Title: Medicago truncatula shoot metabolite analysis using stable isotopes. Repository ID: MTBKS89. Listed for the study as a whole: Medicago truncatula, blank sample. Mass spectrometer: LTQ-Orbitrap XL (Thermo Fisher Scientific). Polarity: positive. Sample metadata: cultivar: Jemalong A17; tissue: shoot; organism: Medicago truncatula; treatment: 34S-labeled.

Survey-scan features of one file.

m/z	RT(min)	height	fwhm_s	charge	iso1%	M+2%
548.204	10.98	1.6e5	9	2	41	-
438.167	10.98	1.3e5	13	2	36	-
678.204	10.98	1.2e5	13	1	30	-
669.256	10.98	1.2e5	13	1	29	-
443.653	10.98	1.1e5	13	-	-	-
547.700	10.98	9.8e4	9	-	-	-
441.155	11.01	3.7e5	17	1	17	9
461.161	11.01	3.6e5	17	1	17	-
254.160	11.01	3.0e5	23	1	11	-
434.224	11.01	3.0e5	13	1	17	-
127.039	11.01	2.9e5	21	1	7	-
428.182	11.01	2.6e5	13	2	38	-
340.109	11.01	2.0e5	17	2	30	-
533.224	11.01	1.3e5	13	2	52	-
649.250	11.01	9.7e4	13	1	27	-
518.140	11.04	3.8e5	19	1	19	-
169.036	11.04	1.2e5	11	-	-	-
144.541	11.07	5.7e5	19	-	-	-
253.066	11.07	1.0e5	29	-	-	-
308.019	11.10	1.7e5	27	-	-	-
299.072	11.10	1.1e5	29	-	-	-
153.547	11.13	6.7e5	23	2	11	-
133.061	11.13	5.6e5	15	-	-	-
293.055	11.13	4.0e5	89	1	12	-
309.079	11.17	4.5e5	14	2	25	-
308.081	11.17	2.0e5	15	2	20	-
195.088	11.23	6.0e5	17	-	-	-
171.149	11.23	4.2e5	55	-	-	-
107.070	11.27	4.7e5	13	1	4	-
559.221	11.30	3.9e5	11	1	23	4
307.079	11.30	3.8e5	15	-	-	-
258.086	11.30	2.3e5	15	2	28	-
353.076	11.30	2.3e5	13	1	11	-
154.039	11.33	3.3e5	15	2	13	-
288.097	11.33	1.3e5	9	2	30	-
107.070	11.39	4.5e5	10	1	4	-
219.134	11.46	1.2e5	14	1	10	-
133.061	11.49	6.5e5	16	-	-	-
195.088	11.49	4.6e5	21	-	-	-
125.986	11.49	4.0e5	34	-	-	-
171.992	11.49	1.2e5	132	-	-	-
132.102	11.56	5.9e5	6	-	-	-
163.060	11.60	4.6e5	47	-	-	-
322.107	11.63	4.1e5	13	1	14	5
346.085	11.63	1.2e5	13	-	-	-
249.108	11.63	1.1e5	13	-	-	-
283.139	11.63	1.1e5	13	1	12	-
305.121	11.63	1.1e5	13	-	-	-
173.140	11.67	1.9e5	11	-	-	-
229.155	11.81	3.7e5	53	1	10	-
176.055	11.84	2.3e5	12	-	-	-
175.087	11.84	1.3e5	12	1	10	-
182.081	11.87	5.5e5	8	-	-	-
317.084	11.87	4.7e5	12	1	10	-
295.102	11.87	2.0e5	12	1	13	-
139.050	11.87	1.5e5	10	-	-	-
187.542	11.87	1.4e5	10	2	14	-
166.072	11.87	1.0e5	6	-	-	-
133.105	11.91	5.3e5	8	1	7	3
195.088	11.91	5.2e5	16	-	-	-
326.145	11.91	1.8e5	10	1	11	-
170.081	11.91	1.1e5	10	-	-	-
247.129	11.91	9.8e4	12	-	-	-
188.055	11.91	9.8e4	8	-	-	-
245.077	11.94	4.1e5	8	1	9	-
132.099	11.94	3.3e5	10	-	-	-
166.072	11.94	3.2e5	6	-	-	-
113.035	11.94	2.8e5	10	-	-	-
190.071	11.94	2.3e5	10	-	-	-
426.197	11.94	2.1e5	10	1	17	-
242.161	11.94	1.4e5	8	-	-	-
354.176	11.94	9.7e4	8	-	-	-
502.250	11.97	4.3e5	8	-	-	-
393.137	11.97	4.2e5	8	1	16	-
205.055	11.97	1.1e5	6	-	-	-
145.050	12.01	2.7e5	34	-	-	-
180.063	12.04	2.9e5	10	-	-	-
266.096	12.04	1.8e5	8	-	-	-
767.246	12.04	1.5e5	8	1	37	-
251.050	12.04	1.4e5	10	-	-	-
784.272	12.04	1.3e5	8	-	-	-
269.161	12.08	2.7e5	10	1	12	-
273.095	12.08	2.4e5	10	1	13	-
268.139	12.08	1.7e5	10	-	-	-
296.170	12.08	1.4e5	8	-	-	-
431.214	12.08	1.1e5	6	-	-	-
267.145	12.11	1.2e5	10	-	-	-
193.132	12.15	3.3e5	10	-	-	-
260.161	12.15	1.2e5	10	-	-	-
260.124	12.15	1.2e5	14	-	-	-
328.125	12.18	4.2e5	12	-	-	-
332.134	12.18	2.1e5	8	-	-	-
346.055	12.18	1.8e5	8	-	-	-
284.134	12.18	1.1e5	16	-	-	-
188.055	12.21	5.4e5	12	1	6	-
631.167	12.21	5.1e5	8	1	24	-
629.171	12.21	2.2e5	8	-	-	-
315.591	12.21	1.6e5	8	-	-	-
210.037	12.21	1.6e5	12	-	-	-
314.091	12.21	1.1e5	8	-	-	-
133.061	12.25	6.7e5	14	-	-	-
342.116	12.25	2.2e5	10	-	-	-
320.134	12.25	2.2e5	10	1	14	-
247.129	12.25	1.1e5	10	-	-	-
239.113	12.28	2.5e5	9	-	-	-
388.182	12.28	2.2e5	7	-	-	-
233.150	12.28	2.1e5	9	-	-	-
261.095	12.28	2.0e5	9	-	-	-
284.171	12.28	1.4e5	9	-	-	-
256.139	12.28	1.4e5	9	-	-	-
393.137	12.28	1.1e5	7	-	-	-
165.055	12.31	3.1e5	9	1	11	-
136.076	12.31	1.0e5	7	-	-	-
132.004	12.31	1.0e5	78	-	-	-
301.103	12.34	1.2e5	8	-	-	-
195.088	12.37	5.0e5	74	-	-	-
171.149	12.37	4.4e5	76	-	-	-
297.058	12.37	2.4e5	8	-	-	-
275.076	12.37	2.0e5	10	-	-	-
532.188	12.37	1.2e5	15	1	22	-
391.285	12.40	5.5e5	1723	-	-	-
346.161	12.40	4.6e5	8	1	18	-
232.093	12.40	2.6e5	10	-	-	-
237.048	12.40	2.6e5	10	1	12	-
130.050	12.40	2.0e5	28	1	7	-
260.124	12.40	1.3e5	10	-	-	-
176.092	12.47	2.5e5	10	-	-	-
133.061	12.50	5.6e5	11	-	-	-
392.288	12.50	1.6e5	615	-	-	-
767.246	12.50	1.1e5	11	-	-	-
384.223	12.50	1.0e5	9	1	20	-
121.065	12.53	6.6e5	9	1	10	-
264.034	12.53	1.5e5	9	-	-	-
664.230	12.56	3.2e5	26	1	24	-
669.186	12.56	1.1e5	28	1	26	-
166.072	12.56	9.9e4	7	-	-	-
136.062	12.59	1.2e5	7	-	-	-
237.087	12.66	2.6e5	10	1	12	-
666.246	12.69	4.3e5	10	1	28	6
166.555	12.69	3.5e5	14	2	15	-
298.186	12.69	3.0e5	12	-	-	-
671.201	12.69	1.9e5	10	1	26	-
337.081	12.69	1.6e5	14	1	13	-
527.232	12.69	1.4e5	8	-	-	-
344.087	12.69	1.2e5	10	2	28	-
155.047	12.69	1.1e5	10	-	-	-
649.219	12.72	3.2e5	10	1	26	-
388.182	12.72	2.4e5	10	1	15	-
393.137	12.72	1.5e5	10	-	-	-
322.097	12.75	5.7e5	8	2	19	-
645.183	12.75	2.9e5	8	1	19	-
643.187	12.75	1.1e5	8	-	-	-
217.107	12.79	2.3e5	10	1	10	-
203.139	12.79	1.7e5	10	-	-	-
267.098	12.82	3.1e5	8	-	-	-
239.103	12.82	1.1e5	10	1	15	-
232.980	12.90	1.9e5	119	-	-	-
190.071	12.90	1.8e5	13	-	-	-
284.099	12.93	6.9e5	10	1	10	-
133.061	12.93	5.9e5	24	-	-	-
152.057	12.93	1.3e5	10	-	-	-
171.149	12.96	4.6e5	12	-	-	-
258.145	12.96	2.6e5	8	1	15	-
296.171	13.00	2.1e5	26	-	-	-
273.095	13.03	4.2e5	30	1	12	-
168.088	13.03	3.3e5	15	1	9	-
284.134	13.03	2.6e5	12	1	12	-
381.187	13.03	2.2e5	15	1	16	-
289.090	13.03	1.6e5	10	-	-	-
261.145	13.07	2.1e5	10	-	-	-
268.139	13.10	4.0e5	30	-	-	-
203.082	13.10	3.4e5	8	-	-	-
240.134	13.10	2.8e5	10	1	11	-
133.061	13.14	5.5e5	14	-	-	-
160.108	13.14	1.8e5	8	-	-	-
335.132	13.14	1.1e5	10	-	-	-
237.087	13.17	6.1e5	10	1	12	-
203.139	13.17	2.7e5	10	-	-	-
314.183	13.17	1.2e5	14	1	14	-
175.087	13.20	1.5e5	10	1	10	-
282.155	13.27	6.9e5	16	1	11	-
196.155	13.27	3.0e5	10	1	9	-
189.124	13.27	2.9e5	10	1	7	-
287.110	13.27	2.7e5	16	-	-	-
151.097	13.27	2.1e5	10	-	-	-
272.124	13.27	2.0e5	16	1	13	-
229.107	13.27	1.3e5	14	-	-	-
402.198	13.30	1.8e5	10	1	13	-
368.166	13.30	1.0e5	10	-	-	-
798.289	13.33	2.7e5	14	1	31	7
781.262	13.33	2.4e5	14	1	27	9
803.244	13.33	1.4e5	14	1	32	11
307.123	13.33	1.3e5	8	-	-	-
257.113	13.33	1.1e5	18	-	-	-
410.108	13.33	1.1e5	16	2	34	-
133.061	13.36	5.5e5	36	-	-	-
348.129	13.36	2.3e5	10	1	16	-
279.045	13.36	1.3e5	14	-	-	-
542.120	13.36	1.0e5	10	1	17	-
320.109	13.40	2.3e5	12	1	11	-
